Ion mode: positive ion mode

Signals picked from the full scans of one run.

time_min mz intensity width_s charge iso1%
15.88 496.489 2.0e1 5 - -
15.88 532.466 1.6e1 5 - -
15.88 558.506 1.3e1 6 - -
15.88 486.510 1.1e1 11 - -
15.89 594.594 4.1e1 3 - -
15.89 113.966 3.1e1 23 - -
15.89 603.564 1.6e1 8 - -
15.89 631.600 1.4e1 7 - -
15.89 688.662 1.4e1 4 - -
15.89 250.184 9.1e0 3 - -
15.89 478.424 6.1e0 3 - -
15.90 546.508 1.7e1 4 - -
15.90 782.557 4.2e0 5 - -
15.91 284.913 2.7e1 9 - -
15.91 103.961 2.4e1 6 - -
15.91 115.970 2.4e1 2 - -
15.91 523.498 1.8e1 4 - -
15.91 286.905 1.8e1 7 - -
15.91 668.600 9.1e0 7 - -
15.91 606.599 4.3e1 8 1 59
15.91 140.996 4.3e1 9 - -
15.91 145.957 2.5e1 7 - -
15.91 658.619 2.3e1 3 - -
15.91 531.394 2.0e1 7 - -
15.91 625.648 1.6e1 5 - -
15.91 100.959 1.2e1 10 - -
15.92 590.564 3.6e1 6 - -
15.92 581.590 1.6e1 4 - -
15.92 673.631 1.5e1 6 - -
15.92 525.526 1.3e1 5 - -
15.92 111.965 9.1e0 4 - -
15.93 498.495 2.3e1 5 - -
15.93 339.349 2.3e1 3 - -
15.93 602.553 2.2e1 8 - -
15.93 621.613 1.8e1 5 - -
15.93 124.086 1.2e1 3 - -
15.93 109.516 1.1e1 5 - -
15.93 105.954 1.0e1 4 - -
15.94 608.603 3.9e1 5 - -
15.94 618.608 3.3e1 5 - -
15.94 554.558 3.2e1 4 - -
15.94 636.637 3.0e1 4 1 47
15.94 157.082 1.4e1 7 - -
15.95 536.526 3.9e1 7 - -
15.95 663.665 1.8e1 7 - -
15.95 542.571 1.6e1 5 - -
15.95 675.648 1.2e1 7 - -
15.95 102.507 1.1e1 4 - -
15.96 580.582 4.2e1 6 - -
15.96 602.567 2.9e1 9 - -
15.96 595.602 2.4e1 5 - -
15.96 183.962 1.3e1 13 - -
15.96 575.563 6.3e0 5 - -
15.97 600.552 3.3e1 6 - -
15.97 582.595 3.3e1 8 - -
15.97 539.533 2.2e1 7 - -
15.97 137.965 1.0e1 6 - -
15.97 149.028 1.0e1 8 - -
15.97 149.928 8.1e0 5 - -
15.97 453.789 2.1e1 6 - -
15.97 593.587 1.5e1 4 - -
15.98 241.883 2.9e1 6 - -
15.98 163.989 1.2e1 5 - -
15.99 538.534 3.9e1 5 - -
15.99 576.550 3.4e1 6 - -
15.99 524.520 3.1e1 3 - -
15.99 624.640 2.5e1 8 - -
15.99 273.171 2.0e1 5 - -
15.99 678.700 1.4e1 6 - -
15.99 629.589 1.0e1 4 - -
15.99 110.521 9.1e0 8 - -
15.99 178.993 7.1e0 4 - -
16.00 604.584 3.5e1 4 - -
16.00 562.525 3.4e1 5 - -
16.00 534.509 2.4e1 5 - -
16.00 565.538 2.1e1 9 - -
16.00 384.341 1.3e1 8 - -
16.00 399.308 1.3e1 5 - -
16.00 691.686 1.1e1 5 - -
16.01 620.611 4.3e1 9 1 41
16.01 618.586 2.9e1 7 - -
16.01 406.337 2.8e1 4 - -
16.01 182.186 2.2e1 12 - -
16.01 686.660 1.4e1 6 - -
16.01 584.564 1.4e1 5 - -
16.01 663.673 1.0e1 5 - -
16.01 170.096 9.1e0 5 - -
16.01 458.460 5.1e0 4 - -
16.02 578.567 4.2e1 5 - -
16.02 632.605 3.2e1 12 - -
16.02 636.654 2.7e1 4 - -
16.02 124.092 1.1e1 4 - -
16.02 574.534 2.5e1 5 - -
16.02 293.282 2.2e1 4 - -
16.02 109.522 9.1e0 15 - -
16.02 491.423 8.1e0 4 - -
16.03 241.890 2.8e1 3 - -
16.03 634.644 2.2e1 5 - -
16.03 549.518 1.6e1 6 - -
16.03 586.530 1.4e1 5 - -
